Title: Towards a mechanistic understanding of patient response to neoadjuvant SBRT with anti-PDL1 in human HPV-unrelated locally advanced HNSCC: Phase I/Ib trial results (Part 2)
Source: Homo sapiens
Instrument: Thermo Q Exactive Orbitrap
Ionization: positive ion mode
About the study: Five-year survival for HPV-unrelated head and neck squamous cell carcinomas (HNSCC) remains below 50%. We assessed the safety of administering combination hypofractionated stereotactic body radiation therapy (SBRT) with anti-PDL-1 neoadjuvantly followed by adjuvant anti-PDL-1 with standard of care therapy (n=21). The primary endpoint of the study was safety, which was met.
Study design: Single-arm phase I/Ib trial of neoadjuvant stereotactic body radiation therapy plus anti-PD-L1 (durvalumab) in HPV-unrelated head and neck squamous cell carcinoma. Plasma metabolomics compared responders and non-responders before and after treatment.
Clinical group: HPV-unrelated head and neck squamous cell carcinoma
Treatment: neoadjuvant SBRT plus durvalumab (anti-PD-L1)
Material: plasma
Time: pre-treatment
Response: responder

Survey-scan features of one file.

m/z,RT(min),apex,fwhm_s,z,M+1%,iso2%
123.055,0.69,4.0e5,2,-,-,-
85.028,0.69,3.9e5,1,-,-,-
221.059,0.69,3.9e5,1,-,-,-
230.095,0.69,3.9e5,2,-,-,-
613.158,0.69,3.7e5,1,-,-,-
153.066,0.69,3.7e5,1,-,-,-
142.086,0.69,3.6e5,1,-,-,-
308.090,0.69,3.5e5,2,-,-,-
247.092,0.69,4.4e6,6,1,9,-
205.097,0.69,3.7e6,2,1,10,-
192.032,0.69,1.1e6,2,-,-,-
154.123,0.69,8.6e5,3,-,-,-
329.095,0.69,4.4e5,2,-,-,-
103.054,0.69,4.0e5,1,-,-,-
203.103,0.69,3.6e5,2,-,-,-
172.133,0.70,6.9e6,3,1,10,-
188.070,0.70,4.0e6,3,1,14,-
233.113,0.70,6.2e5,3,-,-,-
186.539,0.70,5.1e5,9,-,-,-
151.035,0.70,3.6e5,2,-,-,-
258.110,0.70,1.4e6,4,1,12,-
143.081,0.70,9.1e5,9,-,-,-
167.013,0.70,6.4e5,3,-,-,-
185.115,0.70,4.6e5,3,-,-,-
132.987,0.70,4.1e5,1,-,-,-
375.017,0.71,8.3e5,2,-,-,-
102.034,0.71,7.7e5,5,-,-,-
367.990,0.71,6.3e5,4,-,-,-
142.948,0.71,5.6e5,2,-,-,-
435.038,0.71,4.1e5,2,-,-,-
125.986,0.71,3.5e5,3,-,-,-
134.045,0.71,4.2e5,6,-,-,-
660.082,0.71,4.0e5,3,-,-,-
83.060,0.72,1.6e7,10,1,6,-
140.011,0.72,9.4e5,4,-,-,-
86.060,0.72,5.5e5,3,-,-,-
84.081,0.73,1.6e7,35,1,5,-
212.143,0.74,6.9e5,72,1,22,-
246.169,0.74,3.5e5,4,-,-,-
177.102,0.75,3.2e6,2,1,9,-
170.096,0.76,9.6e5,74,-,-,-
86.060,0.76,4.5e5,1,-,-,-
187.071,0.78,1.2e6,18,-,-,-
102.034,0.78,6.6e5,4,-,-,-
641.108,0.78,3.9e5,10,-,-,-
86.060,0.78,3.8e5,2,-,-,-
189.087,0.79,6.4e6,18,1,8,1
74.060,0.79,5.8e6,10,-,-,-
137.046,0.79,7.9e5,1,-,-,-
317.056,0.79,6.3e5,20,-,-,-
930.190,0.80,7.8e5,11,1,42,-
642.106,0.80,4.0e5,11,1,52,-
88.076,0.81,7.2e5,7,-,-,-
177.087,0.81,4.8e5,24,1,10,-
76.076,0.81,4.4e5,4,-,-,-
638.099,0.84,1.1e6,18,1,34,-
131.081,0.85,6.7e5,18,-,-,-
204.123,0.85,1.0e6,3,1,9,-
169.035,0.86,8.1e5,2,1,8,-
137.046,0.87,1.1e6,2,-,-,-
150.058,0.87,3.8e5,2,-,-,-
210.061,0.87,3.6e5,4,-,-,-
177.102,0.87,1.9e6,2,1,9,-
130.050,0.88,2.6e6,2,1,5,-
182.081,0.88,2.2e6,2,1,9,-
136.076,0.88,8.2e5,3,1,8,-
165.055,0.88,5.2e5,2,1,9,-
349.017,0.88,9.1e5,22,-,-,-
350.015,0.94,1.3e6,24,-,-,-
342.015,0.95,3.5e5,23,-,-,-
133.105,0.96,5.1e5,11,-,-,-
132.102,1.01,8.4e6,11,-,-,-
86.096,1.01,2.6e6,12,1,6,-
346.009,1.02,5.3e6,32,1,9,-
218.138,1.09,3.6e5,6,-,-,-
80.049,1.14,3.6e6,24,-,-,-
102.091,1.14,2.0e6,23,1,5,-
371.020,1.14,1.7e6,38,1,13,-
82.065,1.14,1.3e6,24,1,6,-
381.986,1.14,7.6e5,26,-,-,-
85.076,1.14,5.9e5,45,-,-,-
279.159,1.14,4.6e5,66,-,-,-
104.107,1.14,3.5e5,23,-,-,-
79.042,1.15,4.5e5,23,-,-,-
76.039,1.33,5.9e5,70,-,-,-
337.014,1.36,5.6e5,39,-,-,-
354.041,1.36,3.8e5,40,-,-,-
143.040,1.37,7.9e5,42,-,-,-
158.003,1.37,4.4e5,43,-,-,-
141.959,1.37,3.7e5,32,-,-,-
98.512,1.37,8.2e5,36,-,-,-
113.964,1.40,7.1e5,36,-,-,-
175.955,1.40,3.7e5,42,-,-,-
139.982,1.46,7.7e5,20,-,-,-
149.023,1.46,5.2e5,60,-,-,-
102.091,1.47,1.4e6,16,1,5,-
182.985,1.47,9.7e5,34,-,-,-
166.086,1.52,4.8e6,10,1,9,-
120.081,1.52,2.5e6,13,1,8,-
163.133,1.59,8.1e5,61,-,-,-
100.076,1.59,4.0e5,22,1,7,-
194.117,1.68,5.4e5,2,-,-,-
158.961,1.68,4.7e5,29,-,-,-
102.128,1.69,1.1e6,3,1,6,-
99.512,1.71,7.8e5,53,-,-,-
128.951,1.71,3.5e5,22,-,-,-
199.988,1.71,3.5e5,32,-,-,-
144.982,1.72,2.8e7,2,1,4,44
232.154,1.72,1.6e6,1,1,10,-
121.966,1.72,1.0e6,1,-,-,-
103.955,1.72,1.0e6,2,-,-,-
105.954,1.72,4.5e5,2,-,-,-
123.964,1.72,4.1e5,1,-,-,-
153.139,1.72,3.8e5,2,-,-,-
185.128,1.72,5.0e6,1,1,9,-
126.091,1.72,6.8e5,1,-,-,-
172.133,1.73,6.9e7,1,1,10,-
188.070,1.73,5.2e7,1,1,12,-
205.097,1.73,4.5e7,1,1,12,-
154.123,1.73,9.1e6,1,1,8,-
181.072,1.73,8.7e6,2,1,8,-
146.060,1.73,2.4e6,1,-,-,-
185.983,1.73,1.6e6,40,-,-,-
159.092,1.73,1.5e6,1,-,-,-
140.986,1.73,1.2e6,42,1,5,3
144.081,1.73,1.1e6,1,-,-,-
227.079,1.73,9.0e5,1,-,-,-
261.144,1.73,8.2e5,1,-,-,-
137.096,1.73,7.6e5,1,-,-,-
132.081,1.73,7.6e5,1,-,-,-
118.065,1.73,6.9e5,1,-,-,-
170.118,1.73,6.4e5,1,-,-,-
170.060,1.73,4.2e5,1,-,-,-
115.964,1.73,3.7e5,51,-,-,-
130.065,1.73,3.7e5,1,-,-,-
100.011,1.74,1.5e6,52,-,-,-
80.049,1.75,4.5e6,20,1,5,-
247.144,1.75,4.4e6,1,1,13,-
246.170,1.75,3.0e6,1,1,12,-
79.042,1.75,5.7e5,19,-,-,-
135.102,1.75,4.1e5,2,-,-,-
227.175,1.75,3.7e5,2,-,-,-
82.065,1.76,2.0e6,10,-,-,-
160.133,1.76,4.0e5,1,-,-,-
241.203,1.76,3.8e5,1,-,-,-
195.088,1.77,8.3e6,2,1,8,-
265.118,1.77,2.8e6,2,1,14,-
114.091,1.77,4.8e5,10,-,-,-
260.185,1.77,4.3e5,1,-,-,-
84.081,1.77,4.5e7,9,1,6,-
286.201,1.79,3.1e6,2,1,14,-
180.065,1.79,2.0e6,2,-,-,-
218.211,1.79,1.2e6,1,-,-,-
105.033,1.79,1.1e6,2,-,-,-
118.065,1.79,8.4e5,2,-,-,-
416.191,1.80,5.3e6,2,1,19,3
435.125,1.80,7.6e5,2,1,17,-
421.146,1.80,6.3e5,2,-,-,-
191.106,1.80,6.0e5,2,-,-,-
381.154,1.80,5.6e5,2,1,20,-
205.122,1.80,5.4e5,2,-,-,-
159.117,1.80,5.3e5,2,-,-,-
219.101,1.80,3.9e5,2,-,-,-
430.170,1.80,7.4e6,2,1,21,4
395.133,1.80,1.2e6,2,1,23,-
363.143,1.80,1.2e6,2,1,21,-
135.084,1.81,1.3e6,3,-,-,-
256.154,1.81,4.4e5,1,-,-,-
211.144,1.81,4.3e5,2,-,-,-
310.201,1.81,2.1e6,2,1,17,-
240.180,1.81,5.8e5,2,-,-,-
288.216,1.82,2.8e6,2,1,16,-
134.060,1.82,4.7e5,3,-,-,-
312.216,1.82,3.9e5,2,1,16,-
302.232,1.83,5.5e5,2,-,-,-
111.020,1.84,8.2e6,8,1,4,5
111.519,1.84,4.5e6,12,1,5,-
112.018,1.84,3.2e6,7,-,-,-
139.988,1.84,3.0e6,6,1,4,36
156.991,1.84,2.3e6,7,1,4,40
154.990,1.84,1.8e6,38,-,-,-
157.988,1.84,1.6e6,15,1,4,2
118.086,1.84,1.5e6,5,-,-,-
184.985,1.84,1.1e6,5,-,-,-
181.014,1.84,9.9e5,7,-,-,-
199.015,1.84,9.3e5,10,-,-,-
167.998,1.84,5.3e5,54,-,-,-
174.957,1.84,4.4e5,5,-,-,-
216.981,1.84,4.4e5,7,-,-,-
262.159,1.84,4.2e5,1,-,-,-
186.981,1.84,4.1e5,6,-,-,-
183.010,1.84,3.9e5,7,-,-,-
213.196,1.84,2.0e6,2,1,11,-
246.242,1.84,1.7e6,1,1,14,-
276.174,1.84,6.6e5,1,1,21,-
84.057,1.84,6.3e5,4,-,-,-
215.983,1.84,4.6e5,6,-,-,-
314.232,1.85,2.9e6,2,1,17,-
585.270,1.85,1.1e6,1,1,33,-
137.132,1.85,7.5e5,2,1,9,-
109.522,1.85,5.5e5,7,-,-,-
350.232,1.85,4.9e5,2,1,19,-
198.017,1.85,3.7e5,6,-,-,-
90.507,1.85,4.8e5,7,-,-,-
83.060,1.87,1.1e8,11,1,5,-
316.248,1.87,4.2e6,2,1,16,-
110.020,1.87,2.4e6,7,-,-,-
131.533,1.87,1.4e6,8,-,-,-
84.057,1.87,8.2e5,4,-,-,-
114.073,1.87,8.0e5,6,-,-,-
524.370,1.87,7.5e5,6,1,31,7
328.248,1.87,6.8e5,1,1,17,-
132.531,1.87,6.2e5,7,-,-,-
223.988,1.87,5.3e5,8,-,-,-
101.071,1.87,4.2e5,10,-,-,-
297.645,1.87,5.2e5,3,2,38,-
297.146,1.87,4.8e5,3,-,-,-
317.659,1.87,4.0e5,3,2,41,-
496.339,1.89,5.1e7,4,1,27,5
518.321,1.89,1.7e6,4,1,30,-
184.073,1.89,3.5e5,4,-,-,-
254.138,1.89,1.0e7,2,1,12,1
219.101,1.89,8.7e5,2,1,15,-
259.094,1.89,4.2e5,2,1,14,-
191.106,1.90,6.7e5,2,1,13,-
334.058,1.90,3.8e5,2,-,-,-
274.273,1.90,4.8e6,1,1,17,-
241.227,1.90,1.9e6,2,1,15,-
342.263,1.90,6.6e5,2,1,21,-
240.159,1.91,3.3e6,1,1,14,-
205.122,1.91,2.8e6,1,1,12,-
159.117,1.91,9.1e5,1,-,-,-
368.279,1.92,1.1e6,1,1,26,-
356.279,1.92,4.4e5,2,1,21,-
144.982,1.93,1.3e8,7,1,4,45
522.354,1.93,1.1e7,3,1,30,3
103.955,1.93,4.8e6,6,1,2,42
230.247,1.93,1.1e6,2,1,14,-
97.076,1.93,1.0e6,8,-,-,-
145.979,1.93,8.8e5,7,-,-,-
84.057,1.93,7.1e5,3,1,7,-
344.279,1.93,6.4e5,2,1,24,-
226.180,1.93,5.3e5,2,1,12,-
171.149,1.93,4.9e5,2,1,8,-
244.190,1.93,4.3e5,1,-,-,-
544.336,1.93,4.2e5,4,1,24,-
147.977,1.93,3.7e5,7,-,-,-
703.574,1.95,1.9e6,8,1,47,11
758.569,1.95,1.8e6,8,1,42,-
806.569,1.95,1.3e6,8,1,55,30
370.295,1.95,1.1e6,1,1,24,-
760.584,1.95,1.1e6,7,1,40,9
786.600,1.95,9.4e5,8,1,45,24
782.569,1.95,9.3e5,7,1,46,-
269.258,1.95,7.1e5,2,1,16,-
239.117,1.95,5.4e5,2,1,17,-
810.600,1.96,7.6e5,7,1,51,26
784.583,1.96,5.1e5,7,1,41,-
372.310,1.98,4.6e5,2,1,20,-
422.326,1.98,4.0e5,1,1,24,-
84.057,1.98,3.5e5,1,-,-,-
398.326,2.00,6.2e5,1,1,25,-
448.341,2.00,6.2e5,2,1,27,-
424.341,2.01,5.3e6,2,1,25,4
400.341,2.03,8.1e5,2,1,24,-
426.357,2.05,2.6e6,2,1,26,4
158.154,2.10,3.5e5,2,1,9,-
105.042,2.23,4.2e5,2,-,-,-
338.341,2.50,5.2e5,3,1,26,3
324.326,2.66,5.5e5,3,1,22,2
101.071,3.13,8.0e5,47,1,4,-
144.982,3.42,4.8e6,28,-,-,-
146.980,3.42,2.2e6,28,1,4,-
144.982,3.73,6.4e6,4,1,4,45
105.042,3.73,1.2e6,5,1,5,-
80.948,3.73,3.5e5,5,-,-,-
102.034,3.79,7.1e6,4,-,-,-
94.045,3.79,2.5e6,4,-,-,-
167.013,3.79,1.3e6,3,-,-,-
123.040,3.79,1.1e6,2,1,12,14
122.547,3.79,1.1e6,3,-,-,-
111.039,3.79,6.9e5,3,-,-,-
151.035,3.79,5.4e5,3,-,-,-
139.988,3.80,2.2e7,15,1,3,39
131.533,3.80,1.1e7,11,-,-,-
181.014,3.80,7.5e6,11,1,5,38
205.017,3.80,6.9e6,3,1,5,76
223.988,3.80,5.6e6,5,-,-,-
114.017,3.80,4.2e6,5,-,-,-
163.990,3.80,3.3e6,3,1,4,17
496.339,3.80,3.3e6,2,1,28,4
115.015,3.80,2.1e6,4,-,-,-
209.013,3.80,1.9e6,5,1,7,14
190.979,3.80,1.8e6,15,-,-,-
215.983,3.80,1.8e6,8,-,-,-
139.018,3.80,1.7e6,4,-,-,-
782.569,3.80,1.6e6,2,1,48,-
758.569,3.80,1.5e6,2,1,49,-
171.985,3.80,1.4e6,3,-,-,-
116.015,3.80,1.4e6,4,-,-,-
178.991,3.80,1.2e6,17,-,-,-
213.011,3.80,1.2e6,3,-,-,-
703.574,3.80,1.2e6,2,1,44,10
149.988,3.80,1.1e6,5,-,-,-
143.981,3.80,9.9e5,11,-,-,-
786.600,3.80,9.7e5,2,1,53,12
192.976,3.80,9.6e5,13,-,-,-
520.339,3.80,9.2e5,3,1,30,-
760.584,3.80,8.7e5,2,1,46,-
124.956,3.80,8.4e5,5,-,-,-
140.951,3.80,8.4e5,17,-,-,-
182.947,3.80,7.7e5,7,-,-,-
296.146,3.80,7.7e5,3,2,48,-
104.507,3.80,7.7e5,5,-,-,-
524.370,3.80,7.3e5,2,1,28,-
176.953,3.80,7.2e5,15,-,-,-
173.982,3.80,7.2e5,4,1,15,70
102.535,3.80,7.0e5,3,-,-,-
522.355,3.80,6.9e5,2,1,36,-
81.520,3.80,6.8e5,4,-,-,-
194.975,3.80,6.5e5,14,-,-,-
162.984,3.80,6.5e5,9,-,-,-
215.008,3.80,6.2e5,3,-,-,-
133.530,3.80,6.1e5,8,-,-,-
98.961,3.80,5.6e5,3,-,-,-
418.747,3.80,5.3e5,4,2,42,-
221.977,3.80,4.7e5,5,-,-,-
406.747,3.80,4.5e5,4,-,-,-
399.763,3.80,4.5e5,3,-,-,-
224.987,3.80,4.4e5,6,-,-,-
237.020,3.80,4.4e5,15,-,-,-
217.007,3.80,4.3e5,3,-,-,-
287.632,3.80,4.2e5,2,2,37,-
192.022,3.80,4.0e5,18,-,-,-
97.991,3.80,3.7e5,6,-,-,-
95.044,3.80,3.6e5,3,-,-,-
132.531,3.80,4.2e6,8,-,-,-
130.522,3.80,2.4e6,6,-,-,-
102.509,3.80,2.0e6,6,-,-,-
93.504,3.80,1.3e6,4,-,-,-
108.023,3.80,1.2e6,7,-,-,-
103.507,3.80,1.1e6,5,-,-,-
132.035,3.80,1.0e6,8,-,-,-
91.504,3.80,1.0e6,2,-,-,-
99.013,3.80,7.6e5,2,-,-,-
94.502,3.80,7.1e5,5,-,-,-
136.062,3.80,5.7e5,5,-,-,-
95.502,3.80,4.9e5,5,-,-,-
119.014,3.81,7.3e5,12,-,-,-
83.060,3.83,8.9e7,16,1,5,-
346.009,3.83,4.6e6,11,-,-,-
111.521,3.83,4.1e6,16,-,-,-
208.015,3.83,2.4e6,7,-,-,-
217.979,3.83,1.3e6,12,-,-,-
84.057,3.83,7.1e5,11,-,-,-
68.993,3.83,6.3e5,3,-,-,-
124.087,3.83,4.4e5,9,-,-,-
108.067,3.83,4.2e5,9,-,-,-
101.071,3.83,4.1e5,12,-,-,-
178.949,3.83,3.6e5,13,-,-,-
133.033,3.83,3.6e5,8,-,-,-
91.504,3.84,1.2e6,4,-,-,-
97.076,3.84,5.9e5,14,-,-,-
216.981,3.85,2.9e6,12,-,-,-
112.518,3.85,4.9e5,13,-,-,-
111.020,3.86,5.1e7,15,-,-,-
111.519,3.86,3.4e7,12,1,0,1
112.018,3.86,2.0e7,15,-,-,-
84.081,3.86,1.1e7,16,1,5,-
100.011,3.86,6.8e6,18,-,-,-
90.507,3.86,3.4e6,10,-,-,-
113.017,3.86,3.0e6,14,-,-,-
112.519,3.86,1.5e6,14,-,-,-
174.957,3.86,1.5e6,12,-,-,-
218.978,3.86,9.0e5,10,-,-,-
98.961,3.86,4.3e5,2,-,-,-
219.976,3.86,3.9e5,11,-,-,-
156.991,3.86,9.0e6,17,-,-,-
140.986,3.86,5.9e6,13,-,-,-
97.969,3.86,5.5e5,6,-,-,-
347.012,3.86,5.1e5,7,1,22,63
199.015,3.87,5.2e6,14,-,-,-
68.993,3.87,6.9e5,2,-,-,-
172.975,3.87,4.7e5,7,-,-,-
182.012,3.87,4.2e5,11,-,-,-
100.513,3.87,4.0e5,14,-,-,-
114.017,3.90,1.5e6,5,-,-,-
227.010,3.90,7.5e5,13,-,-,-
201.975,3.90,3.9e5,11,-,-,-
141.989,3.90,3.8e5,8,-,-,-
117.028,3.90,6.1e5,6,-,-,-
68.993,3.91,1.3e6,3,-,-,-
97.969,3.91,9.1e5,2,-,-,-
199.975,3.92,8.5e5,5,-,-,-
91.006,3.92,3.0e6,8,-,-,-
282.910,3.92,2.9e6,5,1,15,11
88.509,3.92,1.6e6,3,-,-,-
199.029,3.93,7.5e5,21,-,-,-
157.988,3.93,1.0e7,16,1,4,2
109.522,3.93,4.8e6,18,-,-,-
